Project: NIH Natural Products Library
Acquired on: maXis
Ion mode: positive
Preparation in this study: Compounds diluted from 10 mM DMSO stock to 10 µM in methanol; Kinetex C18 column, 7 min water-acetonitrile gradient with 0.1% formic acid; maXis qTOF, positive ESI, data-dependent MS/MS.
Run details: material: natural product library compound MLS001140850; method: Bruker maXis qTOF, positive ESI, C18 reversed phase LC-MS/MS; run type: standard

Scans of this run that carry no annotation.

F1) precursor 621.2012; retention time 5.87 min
#mass/charge;rel_int [%]
129.987;53
166.938;92
168.942;73
170.939;45
233.265;100
240.960;57
242.954;37
254.879;65
273.046;42
274.178;93
311.919;50
326.842;53
327.137;55
334.264;47
354.247;55
355.931;78
366.952;45
371.177;47
379.169;47
386.849;55
410.141;55
411.080;62
411.145;68
412.130;75
413.141;43
424.480;35
435.711;30
465.955;50
469.248;50
537.160;43
537.387;77
539.385;72
541.741;33
545.221;30
578.308;47
579.337;42

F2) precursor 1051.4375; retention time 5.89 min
#mass/charge;rel_int [%]
537.391;100
538.396;49
539.393;13

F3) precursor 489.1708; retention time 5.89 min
#mass/charge;rel_int [%]
110.894;81
134.057;100
139.104;10
161.101;63
224.052;10
231.169;23
245.043;69
260.136;73
291.018;54
295.233;62
316.788;44
319.070;48
332.766;71
334.023;92
360.205;58
365.155;42
389.182;56
401.189;62
402.174;42
405.162;58
433.292;67
446.171;56
447.282;60
452.330;58
468.816;42
487.284;63

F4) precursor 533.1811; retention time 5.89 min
#mass/charge;rel_int [%]
124.991;77
143.020;73
204.137;98
241.300;86
263.036;64
287.994;100
296.226;84
304.952;68
305.909;93
320.968;16
327.205;80
341.242;77
360.412;86
365.155;70
394.761;61
420.189;68
446.036;89
475.698;89
484.844;93
502.121;75
506.860;36
521.882;52
531.340;82

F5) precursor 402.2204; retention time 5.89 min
#mass/charge;rel_int [%]
107.965;51
114.094;51
161.968;25
182.008;44
220.008;41
236.991;39
267.825;9
283.262;100
284.250;39
287.228;12
295.196;25
326.036;47
340.990;5
387.170;34
399.302;39

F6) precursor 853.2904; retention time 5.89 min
#mass/charge;rel_int [%]
98.917;59
175.036;76
245.932;69
265.955;88
288.927;92
300.896;86
345.125;82
357.216;88
371.166;61
409.810;100
411.161;53
411.884;92
437.890;51
458.165;49
497.130;86
522.737;80
537.058;86
537.409;90
537.639;59
538.373;65
538.410;63
539.103;57
561.126;63
565.126;43
618.735;63
630.074;55
633.851;61
686.059;65
699.017;73
756.821;39
758.804;41
759.001;76
759.742;51
807.992;45
809.135;65
853.303;53

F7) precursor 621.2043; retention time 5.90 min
#mass/charge;rel_int [%]
142.935;22
170.934;78
193.089;89
213.108;60
225.049;64
229.137;100
242.951;60
254.999;69
311.982;69
322.853;64
352.936;98
409.129;58
411.157;55
416.846;24
427.116;53
441.780;69
449.844;36
519.797;53
537.384;62
550.895;47
557.690;80
575.956;44
577.332;78
577.365;42
578.341;67
579.323;31

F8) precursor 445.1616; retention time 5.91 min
#mass/charge;rel_int [%]
107.967;76
136.923;54
143.975;18
151.074;98
168.032;62
189.086;46
199.095;68
243.109;100
250.862;60
278.974;64
322.120;54
326.000;20
345.868;66
348.891;70
379.157;40
401.138;60
405.178;74
417.664;42
419.178;64

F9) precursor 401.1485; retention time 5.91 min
#mass/charge;rel_int [%]
106.091;11
128.843;30
131.061;4
133.068;34
147.113;11
147.826;31
172.071;29
178.832;37
207.927;41
240.985;29
283.263;100
284.264;26
295.935;25
385.222;50
388.044;32
397.864;17

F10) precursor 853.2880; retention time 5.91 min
#mass/charge;rel_int [%]
112.958;36
143.011;45
158.961;56
234.973;67
292.896;51
333.234;62
337.110;87
371.154;100
371.818;49
393.785;58
410.193;69
435.848;53
460.459;65
537.387;69
538.393;98
573.074;31
583.513;44
584.133;60
621.263;33
636.023;51
655.887;82
671.045;69
675.642;47
676.009;45
703.037;56
705.308;45
713.371;49
723.217;42
736.077;45
744.199;55
765.441;58
766.229;49
789.335;42
800.682;73
833.007;73
851.629;36

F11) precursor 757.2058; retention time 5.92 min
#mass/charge;rel_int [%]
134.999;28
142.087;100
181.895;19
214.910;81
216.916;77
233.119;79
288.904;74
317.256;83
322.210;64
326.888;87
339.898;55
375.145;55
407.183;64
422.890;57
433.192;89
445.142;55
491.100;17
497.330;94
518.110;72
537.396;68
538.369;55
561.168;75
581.538;19
596.687;94
627.060;47
642.000;36
644.544;38
660.472;25
663.472;38
667.045;62
674.039;51
688.443;38
701.018;66
703.887;75
730.375;66
755.250;40

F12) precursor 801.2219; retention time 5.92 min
#mass/charge;rel_int [%]
95.974;25
107.971;25
133.084;27
210.937;23
283.131;18
313.182;21
314.991;15
357.140;21
360.216;24
368.005;26
371.164;32
390.302;25
393.754;24
418.034;12
466.862;20
494.237;25
495.241;20
499.787;9
537.385;100
538.400;53
551.736;13
551.886;9
552.873;11
557.849;9
565.121;25
577.356;24
623.462;13
627.085;15
641.773;19
642.731;23
645.702;16
669.067;28
741.557;9
751.726;25
792.139;11
798.538;15

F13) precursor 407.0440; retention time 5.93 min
#mass/charge;rel_int [%]
133.027;100
140.918;89
199.817;58
236.158;49
239.221;22
256.279;71
258.972;64
273.108;98
283.248;91
288.248;11
359.212;60
367.921;11
405.162;82

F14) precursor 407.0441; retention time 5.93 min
#mass/charge;rel_int [%]
101.951;80
121.099;62
132.085;76
134.066;76
156.950;100
180.904;70
188.939;98
199.149;84
204.023;10
209.094;86
210.906;10
222.961;66
275.118;88
327.249;84
351.898;58
377.195;26
389.245;28

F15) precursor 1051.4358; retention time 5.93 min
#mass/charge;rel_int [%]
287.161;3
322.242;3
329.662;3
345.040;3
369.208;3
498.325;3
508.892;3
537.317;3
537.393;100
537.787;4
538.397;39
539.390;19
540.393;5
708.362;4
914.597;3
944.022;3

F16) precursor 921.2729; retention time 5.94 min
#mass/charge;rel_int [%]
115.874;5
196.866;4
205.946;6
210.016;5
215.063;6
271.925;5
275.699;5
292.113;5
299.927;6
317.139;5
343.131;5
357.141;5
374.159;5
375.793;5
398.845;5
407.181;100
407.336;5
408.186;34
409.184;11
411.935;5
432.928;5
433.954;8
453.956;6
462.974;5
473.110;5
481.943;5
494.113;5
537.394;64
538.391;15
567.945;5
599.150;5
634.007;5
677.974;18
789.274;5
790.008;11
906.082;5

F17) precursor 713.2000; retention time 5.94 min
#mass/charge;rel_int [%]
107.969;47
116.978;82
123.924;86
128.956;74
171.966;67
186.088;75
193.139;68
220.939;68
232.888;49
243.118;51
257.137;44
266.163;70
270.974;81
331.229;91
336.005;46
350.958;100
357.182;47
361.097;68
371.173;74
373.170;56
400.078;70
414.404;77
433.139;68
433.823;86
467.034;44
552.125;51
566.149;49
589.335;68
601.320;56
618.939;44
625.542;56
636.013;46
680.581;95
680.664;47
710.456;61
711.427;61

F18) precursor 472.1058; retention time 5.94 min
#mass/charge;rel_int [%]
98.101;17
118.986;20
134.066;28
140.111;37
167.133;35
168.128;34
172.118;38
175.070;24
189.059;33
190.046;19
194.122;36
207.073;32
219.003;22
219.102;88
220.106;30
222.762;19
234.998;21
240.898;32
245.118;76
246.125;24
258.034;25
290.116;32
328.092;31
339.161;23
351.135;45
365.151;24
384.213;100
385.243;30
385.309;11
387.155;26
405.164;34
407.172;25
408.414;21
410.209;27
436.871;31
441.199;26

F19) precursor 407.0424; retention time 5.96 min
#mass/charge;rel_int [%]
111.012;98
116.972;81
124.085;79
130.891;81
135.117;92
137.130;89
144.927;83
145.104;19
150.893;74
168.037;100
197.923;87
236.155;92
288.177;11
303.161;23
327.241;77
361.161;89
363.802;36
369.167;79
399.879;47

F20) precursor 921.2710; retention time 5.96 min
#mass/charge;rel_int [%]
127.858;6
135.080;6
156.125;6
159.840;6
181.852;7
192.945;6
269.231;6
284.882;8
319.938;6
330.975;7
371.169;8
383.681;7
402.151;5
405.162;6
407.181;100
408.184;24
409.194;8
410.176;5
419.973;6
427.832;6
451.963;8
453.935;5
453.974;9
537.393;31
537.861;6
538.398;13
545.973;7
565.961;7
628.900;6
677.957;9
678.960;11
692.748;6
702.146;7
789.983;11
807.975;13
870.839;6

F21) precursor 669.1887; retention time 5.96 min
#mass/charge;rel_int [%]
111.039;73
128.954;59
185.085;55
186.096;91
196.099;82
228.129;70
239.812;71
251.127;71
262.091;73
278.974;59
284.147;55
312.298;66
328.066;100
357.155;54
371.169;64
397.054;54
407.183;77
417.033;68
419.227;82
465.229;93
487.455;79
503.567;59
521.922;54
537.405;84
537.464;54
538.401;70
557.262;57
562.055;57
583.286;55
597.338;77
598.901;84
609.070;64
611.336;57
642.585;71
659.587;77
665.668;61

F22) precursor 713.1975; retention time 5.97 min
#mass/charge;rel_int [%]
119.090;78
179.976;44
211.105;88
216.102;83
216.778;42
220.939;75
220.959;41
253.895;54
256.846;49
273.937;63
311.293;100
315.277;34
323.799;8
328.254;53
343.972;63
347.157;32
349.415;32
357.136;56
358.164;61
366.110;80
371.165;66
392.842;68
394.058;80
422.027;8
434.909;64
439.153;51
448.764;63
498.186;53
499.195;66
511.814;54
537.408;44
559.067;51
619.096;44
697.302;47

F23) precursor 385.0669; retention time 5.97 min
#mass/charge;rel_int [%]
105.073;38
106.077;28
133.066;100
144.958;21
145.104;19
150.904;4
171.121;29
174.878;40
190.946;19
222.922;31
232.248;4
282.141;33
311.009;4
329.228;22
330.001;37
382.345;28

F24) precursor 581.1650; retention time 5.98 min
#mass/charge;rel_int [%]
113.051;42
127.035;42
128.952;82
155.066;100
156.073;34
171.057;39
171.082;38
183.110;55
199.092;56
200.093;39
203.106;49
216.090;49
228.126;36
242.952;37
243.963;49
246.110;54
288.934;60
290.923;44
294.827;33
303.144;35
320.764;34
322.907;37
347.169;39
368.433;39
386.301;43
393.904;37
445.247;36
469.221;35
504.975;47
522.268;38
523.288;36
528.477;50
541.444;40
543.270;41
568.471;43
581.157;44

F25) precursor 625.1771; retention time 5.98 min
#mass/charge;rel_int [%]
139.083;100
155.060;50
170.086;74
200.093;53
245.261;58
270.945;40
271.289;50
289.141;52
303.148;85
327.000;47
329.846;76
359.272;82
369.171;61
371.176;79
375.193;84
396.317;44
409.178;60
429.093;45
431.144;60
436.858;50
439.145;60
465.517;44
473.907;50
525.279;52
537.384;58
538.382;48
538.400;45
540.393;52
554.327;42
559.976;56
565.093;44
568.467;58
602.096;63
621.427;66
622.436;50
623.253;73

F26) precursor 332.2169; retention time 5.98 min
#mass/charge;rel_int [%]
100.046;26
119.088;35
133.125;26
139.866;3
145.063;12
147.115;27
149.131;26
207.096;23
208.867;22
212.257;37
240.267;100
241.047;24
241.127;32
241.264;60
242.281;23
263.197;31
283.245;24
285.147;35
301.172;22
301.203;28
316.363;19
317.155;3

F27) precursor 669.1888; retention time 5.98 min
#mass/charge;rel_int [%]
232.096;64
272.874;67
284.261;81
292.909;81
326.892;100
328.144;9
335.010;36
335.112;83
343.138;29
357.160;66
371.173;91
372.163;69
387.135;78
389.174;55
404.953;84
498.129;78
499.102;57
529.086;60
539.399;62
540.403;52
546.587;19
587.886;34
595.705;33
601.378;50
612.321;40
649.678;26
667.390;45

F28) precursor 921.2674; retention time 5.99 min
#mass/charge;rel_int [%]
133.066;25
175.998;28
177.979;27
198.949;22
206.873;26
229.969;28
268.989;26
321.929;26
330.949;23
339.946;25
342.910;26
356.918;21
369.209;22
369.993;22
371.171;25
398.746;30
413.939;22
431.959;28
453.941;47
497.095;23
501.997;29
537.393;100
539.390;35
565.965;52
566.779;25
630.314;26
657.985;25
677.985;37
680.015;29
688.757;24
722.137;22
741.058;26
789.990;78
790.060;28
790.983;39
815.318;24

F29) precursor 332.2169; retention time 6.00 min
#mass/charge;rel_int [%]
109.095;9
110.076;30
119.086;18
127.022;34
149.109;22
232.166;17
240.272;100
241.275;28

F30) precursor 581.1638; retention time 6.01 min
#mass/charge;rel_int [%]
127.038;77
145.049;81
155.085;51
155.966;23
159.121;21
159.848;45
185.120;77
201.001;79
215.084;87
231.181;60
240.969;62
241.025;26
241.127;25
241.161;15
242.966;77
251.077;100
261.087;53
272.152;75
295.124;85
297.128;68
316.845;49
332.189;57
334.864;60
347.164;74
357.148;75
368.907;85
371.169;75
424.316;38
439.408;75
529.924;53
540.875;62
571.341;43
578.643;28

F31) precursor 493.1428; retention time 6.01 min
#mass/charge;rel_int [%]
117.066;87
119.078;73
155.075;78
171.069;62
193.039;100
200.107;51
200.786;84
216.090;75
221.984;59
227.123;52
233.052;67
243.118;56
244.122;68
245.087;57
286.992;59
300.969;54
323.064;52
327.065;59
338.868;48
357.114;56
357.146;57
358.142;52
365.140;71
365.752;49
367.140;70
369.132;59
371.173;60
378.963;78
381.186;59
404.113;48
408.498;54
420.161;57
421.165;49
451.150;49
454.203;70
491.210;51

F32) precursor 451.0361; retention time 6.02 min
#mass/charge;rel_int [%]
97.030;29
107.963;16
112.975;22
125.060;23
147.930;26
177.990;17
190.227;20
196.071;18
199.002;17
209.089;32
210.034;16
215.006;23
215.088;22
223.982;20
241.959;30
253.968;19
260.984;16
267.083;17
271.164;17
276.046;22
287.168;20
290.221;26
301.286;23
346.198;19
351.120;17
355.247;24
366.137;17
376.055;19
378.200;16
387.150;26
402.167;18
405.154;24
426.223;18
426.261;22
428.145;23
449.283;100

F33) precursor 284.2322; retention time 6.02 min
#mass/charge;rel_int [%]
98.984;87
133.077;80
186.118;85
253.128;57
268.095;100
270.130;35

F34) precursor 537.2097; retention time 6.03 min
#mass/charge;rel_int [%]
111.049;89
156.076;65
168.810;69
180.981;71
199.087;53
254.237;69
259.141;95
260.913;73
273.957;47
308.032;47
313.929;93
314.896;75
323.365;55
348.954;60
355.033;69
366.015;84
366.929;67
369.203;100
371.162;80
372.177;67
379.963;38
389.158;71
395.232;60
404.029;49
405.178;75
406.180;44
425.218;67
426.216;89
430.921;69
443.166;45
447.109;64
463.167;53
475.204;87
480.013;96
486.559;44
513.612;95

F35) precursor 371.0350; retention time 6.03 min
#mass/charge;rel_int [%]
105.073;51
106.091;68
112.953;79
121.112;68
167.028;60
169.905;70
209.008;98
243.003;100
274.211;74
283.262;79
327.191;19
354.194;84
359.244;68
365.128;9
368.402;65
369.442;86

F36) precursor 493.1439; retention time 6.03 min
#mass/charge;rel_int [%]
127.038;53
143.014;45
144.034;56
155.060;63
156.078;56
156.955;66
171.067;60
198.077;55
234.068;68
237.005;81
250.173;48
253.286;55
271.102;44
355.142;50
357.170;90
365.135;66
367.139;44
369.132;37
381.198;56
385.152;48
387.162;76
388.158;66
400.277;53
401.169;53
403.148;42
405.146;48
419.170;100
419.211;39
420.161;50
421.181;74
424.152;50
437.149;48
441.166;68
451.847;56
471.375;58
490.271;39

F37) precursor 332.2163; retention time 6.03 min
#mass/charge;rel_int [%]
171.077;18
189.007;33
205.107;28
212.269;12
229.092;35
231.750;21
240.269;100
241.272;24
281.930;15

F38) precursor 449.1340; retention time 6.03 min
#mass/charge;rel_int [%]
141.845;38
147.976;55
171.069;55
193.001;77
199.092;72
201.035;68
217.031;51
241.990;57
254.996;36
256.993;62
276.993;49
288.004;45
290.130;58
291.018;58
339.131;71
351.125;52
352.892;39
355.277;46
365.158;51
369.136;65
369.163;67
371.158;49
378.204;35
383.139;38
383.217;62
385.203;57
387.155;42
388.150;51
389.170;41
404.197;46
405.159;100
410.193;49
420.183;59
435.906;59
444.122;51
447.294;46

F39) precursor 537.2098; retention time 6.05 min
#mass/charge;rel_int [%]
140.955;62
160.901;96
177.077;65
198.032;84
212.899;87
215.088;87
238.901;85
239.150;67
249.232;58
290.052;65
305.175;56
323.053;76
327.987;64
336.063;58
355.045;69
363.127;51
370.219;65
371.164;53
377.260;73
385.176;73
393.205;73
394.315;69
420.165;51
421.749;53
433.222;95
443.099;69
464.122;95
465.264;71
469.687;53
479.146;44
490.659;100
501.301;69
529.214;42
534.442;49

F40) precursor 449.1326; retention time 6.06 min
#mass/charge;rel_int [%]
113.019;45
123.043;90
176.998;32
188.015;51
219.218;56
233.079;34
238.950;56
241.003;42
255.000;40
258.991;57
259.097;21
277.006;21
307.837;64
311.019;55
323.064;53
337.166;47
339.172;58
351.166;48
365.147;100
366.148;36
373.889;34
383.157;69
384.153;42
387.145;65
394.327;36
402.171;45
403.177;43
405.155;90
419.174;44
423.169;43
434.009;6
435.154;45
437.191;56
447.303;81
